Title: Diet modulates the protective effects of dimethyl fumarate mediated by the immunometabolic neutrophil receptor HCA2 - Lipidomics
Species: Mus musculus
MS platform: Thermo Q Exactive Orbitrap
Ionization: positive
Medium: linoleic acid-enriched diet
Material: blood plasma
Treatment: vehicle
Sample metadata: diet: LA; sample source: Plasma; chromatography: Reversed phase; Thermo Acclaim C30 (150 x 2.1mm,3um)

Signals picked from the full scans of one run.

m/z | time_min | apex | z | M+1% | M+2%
872.652 | 13.56 | 1.3e6 | 1 | 47 | 19
1644.276 | 13.56 | 7.0e5 | 1 | 96 | 51
629.513 | 13.56 | 5.6e5 | 1 | 35 | -
548.505 | 13.56 | 4.9e5 | - | - | -
814.736 | 13.56 | 3.0e5 | - | - | -
590.549 | 13.56 | 2.9e5 | - | - | -
963.565 | 13.56 | 2.5e5 | - | - | -
765.562 | 13.60 | 5.2e5 | 1 | 58 | -
921.593 | 13.65 | 1.2e6 | - | - | -
814.714 | 13.65 | 9.9e5 | - | - | -
1040.579 | 13.65 | 7.8e5 | 1 | 54 | 23
990.746 | 13.65 | 6.2e5 | 1 | 60 | -
619.492 | 13.65 | 6.1e5 | 1 | 48 | -
810.636 | 13.65 | 5.3e5 | - | - | -
837.116 | 13.65 | 3.7e5 | - | - | -
614.536 | 13.65 | 3.4e5 | 1 | 52 | -
850.556 | 13.65 | 2.3e5 | - | - | -
565.567 | 13.68 | 2.5e6 | 1 | 35 | -
972.591 | 13.68 | 1.5e6 | 1 | 54 | 17
587.549 | 13.68 | 1.2e6 | 1 | 37 | -
718.576 | 13.68 | 6.8e5 | 1 | 46 | -
852.647 | 13.68 | 6.5e5 | 1 | 43 | -
894.572 | 13.68 | 6.1e5 | - | - | -
918.617 | 13.68 | 5.9e5 | - | - | -
1108.567 | 13.68 | 5.6e5 | 1 | 51 | -
761.654 | 13.68 | 5.2e5 | 1 | 54 | -
796.586 | 13.68 | 4.1e5 | 1 | 56 | -
876.572 | 13.68 | 3.8e5 | - | - | -
665.588 | 13.68 | 3.7e5 | - | - | -
1012.728 | 13.68 | 3.2e5 | - | - | -
1176.555 | 13.68 | 2.8e5 | 1 | 54 | -
989.580 | 13.68 | 2.4e5 | 1 | 50 | -
826.632 | 13.72 | 1.2e7 | 1 | 53 | -
916.603 | 13.72 | 5.0e5 | 1 | 67 | -
730.612 | 13.72 | 3.3e5 | 1 | 37 | -
962.561 | 13.72 | 2.5e5 | - | - | -
831.695 | 13.78 | 3.8e6 | 1 | 51 | 14
846.637 | 13.78 | 2.9e6 | 1 | 56 | -
848.613 | 13.78 | 2.1e6 | 1 | 57 | -
853.681 | 13.78 | 1.1e6 | 1 | 55 | -
